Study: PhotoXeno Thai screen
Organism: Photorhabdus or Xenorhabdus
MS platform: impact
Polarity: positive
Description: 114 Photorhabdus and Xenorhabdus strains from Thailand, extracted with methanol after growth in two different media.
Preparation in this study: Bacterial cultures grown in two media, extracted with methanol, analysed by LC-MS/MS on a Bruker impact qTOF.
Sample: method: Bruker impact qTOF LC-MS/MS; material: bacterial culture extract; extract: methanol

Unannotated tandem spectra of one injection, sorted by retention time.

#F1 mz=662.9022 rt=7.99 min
187.109 446; 197.129 155; 239.139 480; 243.133 159; 253.154 205; 257.149 438; 271.166 194; 314.207 178; 328.223 407; 329.182 997; 330.186 220; 342.200 264; 343.199 189; 356.218 1000; 357.220 201; 370.234 330; 428.252 256; 455.286 203; 469.302 662; 483.318 171; 582.387 368; 642.382 180

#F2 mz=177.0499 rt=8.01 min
101.002 226; 105.070 46; 106.064 33; 107.000 47; 111.042 106; 115.053 69; 115.066 43; 116.003 41; 117.003 44; 119.086 38; 121.029 392; 122.032 88; 122.054 35; 128.049 31; 128.061 82; 129.070 38; 132.045 61; 132.077 37; 133.080 38; 149.023 1000; 152.062 31; 164.105 33

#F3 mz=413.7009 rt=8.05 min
95.083 76; 120.079 60; 122.058 70; 129.102 104; 130.065 1000; 131.069 88; 236.130 70; 245.131 63; 320.164 113; 333.173 87; 338.182 61; 342.178 159; 342.677 75; 369.682 106; 370.691 65; 382.686 155; 391.693 173; 392.195 126; 392.694 60; 404.699 326; 405.202 110; 413.705 814

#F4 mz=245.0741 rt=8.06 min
96.937 79; 97.063 93; 98.059 213; 105.007 76; 109.100 120; 114.047 79; 115.054 117; 119.084 125; 120.079 1000; 122.032 79; 123.005 125; 126.081 136; 133.044 93; 135.116 93; 147.921 79; 154.075 463; 166.993 120; 168.915 134; 184.205 741; 190.079 95; 190.966 95; 203.085 98

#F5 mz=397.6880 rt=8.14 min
129.102 18; 130.065 128; 131.068 20; 240.094 16; 253.098 18; 275.110 36; 284.117 50; 318.148 65; 319.136 30; 327.154 46; 327.656 16; 332.144 18; 340.659 32; 341.150 261; 341.652 106; 342.152 27; 375.679 31; 376.178 32; 376.685 21; 388.684 40; 389.188 19; 397.692 1000

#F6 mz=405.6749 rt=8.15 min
116.965 57; 126.054 48; 129.102 162; 130.065 1000; 131.068 123; 132.102 125; 134.979 72; 143.079 51; 159.091 65; 170.062 206; 211.005 51; 224.011 53; 256.086 52; 257.085 82; 304.120 289; 305.122 86; 326.133 359; 337.135 51; 338.058 112; 360.665 120; 365.088 119; 382.675 57

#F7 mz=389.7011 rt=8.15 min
126.054 71; 129.101 166; 130.065 1000; 131.067 79; 132.080 178; 133.082 60; 144.044 125; 149.023 135; 159.092 396; 160.094 83; 170.061 71; 173.128 49; 177.078 51; 227.157 56; 262.070 57; 279.143 47; 288.148 55; 289.139 66; 310.158 84; 354.199 47; 385.291 59; 389.707 62

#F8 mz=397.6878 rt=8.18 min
120.080 31; 126.054 31; 129.101 57; 130.065 133; 131.069 23; 132.101 31; 253.099 27; 275.111 34; 284.115 30; 296.138 23; 318.149 62; 319.139 61; 327.151 33; 333.173 24; 341.150 298; 341.652 94; 375.679 40; 376.690 27; 377.182 25; 388.689 69; 394.260 25; 397.692 1000

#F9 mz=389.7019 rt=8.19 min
120.085 91; 129.101 571; 130.064 1000; 132.082 171; 136.973 560; 137.975 98; 144.047 94; 144.066 105; 149.023 393; 154.983 178; 159.092 438; 170.067 94; 202.086 121; 222.130 103; 224.123 107; 224.167 110; 230.960 119; 282.081 98; 292.169 107; 310.161 164; 351.154 94; 385.297 162

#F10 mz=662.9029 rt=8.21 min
129.102 312; 187.108 508; 200.128 128; 239.140 215; 257.151 154; 258.146 106; 270.182 109; 298.176 129; 328.223 399; 329.183 989; 330.186 138; 356.218 1000; 357.221 216; 370.235 200; 428.251 279; 469.302 744; 470.305 214; 483.317 154; 563.349 156; 582.386 229; 583.392 110; 642.382 253

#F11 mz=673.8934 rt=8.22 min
129.101 180; 187.107 786; 200.128 153; 239.140 201; 257.149 207; 258.150 135; 328.223 371; 329.183 415; 342.240 165; 343.198 187; 351.163 313; 356.219 684; 357.221 148; 370.234 230; 450.231 124; 469.302 429; 470.305 132; 574.338 147; 581.351 145; 582.390 143; 664.361 134; 673.896 1000

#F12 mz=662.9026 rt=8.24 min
129.102 324; 187.107 457; 200.128 152; 239.139 243; 257.150 128; 258.146 170; 270.181 103; 328.223 395; 329.182 979; 330.187 146; 356.218 1000; 357.221 194; 370.234 329; 428.251 323; 469.302 696; 470.303 167; 483.318 275; 541.334 134; 563.349 111; 582.387 305; 642.383 251; 662.910 144

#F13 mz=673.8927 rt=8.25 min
129.102 225; 143.080 162; 143.117 262; 182.117 417; 187.108 982; 200.128 157; 201.124 181; 215.140 144; 239.139 205; 253.155 1000; 254.157 198; 258.146 250; 271.165 482; 298.176 239; 328.224 188; 329.182 931; 342.238 265; 356.220 229; 370.234 668; 371.235 178; 428.251 190; 483.319 262

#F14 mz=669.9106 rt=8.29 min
143.117 114; 182.118 90; 187.108 465; 200.128 85; 253.155 639; 258.145 100; 271.165 398; 329.182 908; 330.185 139; 342.239 272; 370.234 1000; 371.237 196; 384.249 142; 428.251 270; 483.318 649; 484.321 143; 541.334 96; 570.356 108; 570.859 95; 596.401 210; 642.381 144; 669.916 128

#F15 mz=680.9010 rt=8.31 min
143.118 160; 182.117 155; 187.107 802; 200.128 139; 253.155 604; 254.158 106; 258.146 113; 267.169 106; 271.165 475; 329.182 298; 342.238 233; 351.163 343; 370.233 724; 371.237 187; 384.248 106; 450.234 101; 483.319 303; 545.830 101; 581.347 195; 581.848 130; 596.398 119; 680.904 1000

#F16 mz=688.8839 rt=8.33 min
253.155 26; 370.233 15; 384.245 12; 589.330 13; 625.850 12; 626.845 15; 666.873 30; 667.386 19; 669.888 12; 670.385 18; 670.883 10; 671.881 10; 679.883 18; 680.380 11; 681.888 16; 682.399 17; 684.334 16; 684.891 59; 685.394 45; 685.887 13; 686.341 12; 688.890 1000

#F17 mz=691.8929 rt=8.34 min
253.155 43; 370.234 26; 666.876 27; 679.887 29; 688.889 764; 689.391 649; 689.893 290; 690.392 82; 691.898 1000

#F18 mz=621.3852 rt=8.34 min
114.054 99; 143.083 135; 143.117 178; 161.093 155; 171.113 96; 182.118 114; 196.133 227; 203.102 119; 232.129 1000; 253.154 401; 267.169 448; 268.176 99; 271.165 148; 285.181 243; 298.175 101; 331.197 292; 342.237 104; 370.232 260; 384.248 294; 483.319 104; 497.336 154; 574.946 97

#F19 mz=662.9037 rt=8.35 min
129.102 415; 187.109 300; 214.142 163; 215.141 120; 253.155 260; 256.165 116; 303.170 134; 328.222 236; 329.182 1000; 342.237 236; 356.220 663; 357.220 138; 370.236 634; 371.234 186; 428.250 267; 469.303 552; 470.298 128; 483.321 421; 563.852 176; 582.388 225; 596.402 151; 658.864 136

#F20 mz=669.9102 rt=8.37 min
143.117 131; 187.108 426; 253.155 389; 258.146 95; 267.170 287; 271.165 325; 285.181 192; 329.182 1000; 330.185 131; 342.238 167; 356.254 120; 370.233 705; 371.237 147; 384.249 375; 428.250 214; 483.318 395; 484.321 117; 497.333 229; 570.355 119; 596.401 197; 642.383 139; 669.916 167

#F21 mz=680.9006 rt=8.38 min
143.119 93; 182.117 110; 187.108 595; 253.155 423; 258.146 139; 267.170 359; 268.174 97; 271.165 201; 285.182 295; 329.183 271; 342.237 194; 351.163 238; 356.254 140; 370.235 636; 384.248 319; 450.229 107; 483.320 217; 497.332 292; 574.841 106; 581.346 150; 596.396 119; 680.904 1000

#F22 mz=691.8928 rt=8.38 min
370.234 30; 666.875 27; 667.376 28; 680.389 27; 681.890 25; 688.891 761; 689.389 714; 689.892 333; 691.897 1000

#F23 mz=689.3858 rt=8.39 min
182.118 53; 187.107 116; 196.133 67; 203.101 91; 253.155 81; 267.170 122; 285.179 68; 334.136 68; 350.103 78; 370.233 63; 384.249 71; 625.850 89; 658.381 85; 666.883 105; 667.378 61; 669.884 106; 670.391 78; 679.883 79; 680.383 75; 683.394 88; 685.391 176; 689.393 1000

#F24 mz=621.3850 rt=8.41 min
114.055 114; 129.101 448; 143.081 206; 161.092 319; 185.092 119; 187.144 129; 196.132 390; 197.130 100; 213.160 111; 214.144 227; 232.129 1000; 253.154 376; 270.180 134; 271.164 159; 298.175 347; 316.186 111; 331.197 263; 342.238 216; 370.235 693; 371.236 169; 483.319 172; 545.329 122

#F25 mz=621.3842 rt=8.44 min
129.102 395; 143.081 100; 161.092 124; 214.144 191; 232.129 1000; 233.133 111; 253.155 221; 270.181 120; 271.166 102; 298.178 123; 316.185 92; 331.198 318; 342.238 310; 370.234 975; 371.236 255; 415.253 99; 444.283 148; 483.317 747; 484.318 171; 515.323 95; 545.330 170; 596.401 218

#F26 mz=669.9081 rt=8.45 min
129.102 235; 186.149 76; 187.108 396; 214.144 122; 253.155 212; 258.145 110; 270.181 94; 271.166 137; 298.176 98; 329.182 822; 330.185 125; 342.239 359; 370.234 1000; 371.236 201; 428.251 259; 483.318 709; 484.320 193; 541.335 85; 563.349 122; 596.400 219; 642.382 162; 669.915 76

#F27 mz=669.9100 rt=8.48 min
129.102 228; 187.108 367; 214.144 129; 253.154 219; 258.145 96; 270.181 90; 271.166 124; 298.176 67; 329.182 845; 330.186 139; 342.239 330; 370.234 1000; 371.236 184; 428.250 228; 483.318 609; 484.319 193; 541.334 84; 563.348 120; 563.849 80; 596.401 227; 642.381 174; 669.916 108

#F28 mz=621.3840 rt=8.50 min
129.102 239; 161.093 130; 186.149 115; 196.134 86; 214.144 191; 232.129 833; 233.132 91; 253.155 245; 270.180 106; 271.166 102; 298.175 137; 316.189 77; 331.198 267; 342.239 318; 370.234 1000; 371.236 160; 483.317 407; 484.319 109; 514.821 111; 545.328 176; 596.403 150; 612.386 80

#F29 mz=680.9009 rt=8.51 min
129.102 244; 186.149 149; 187.107 775; 214.144 306; 253.155 392; 271.166 212; 329.183 339; 342.238 351; 343.199 150; 351.164 303; 370.234 943; 371.237 230; 450.233 154; 483.317 594; 484.320 137; 574.339 242; 574.839 223; 587.857 109; 596.399 147; 664.363 169; 671.903 129; 680.904 1000

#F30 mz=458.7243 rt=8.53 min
95.084 214; 129.102 89; 186.149 83; 187.107 78; 278.123 69; 327.650 72; 336.658 289; 345.664 147; 350.655 64; 359.663 180; 360.172 65; 364.687 65; 386.191 378; 386.693 154; 387.186 69; 390.871 68; 400.191 62; 409.194 1000; 409.696 389; 410.200 139; 410.704 74; 458.729 485
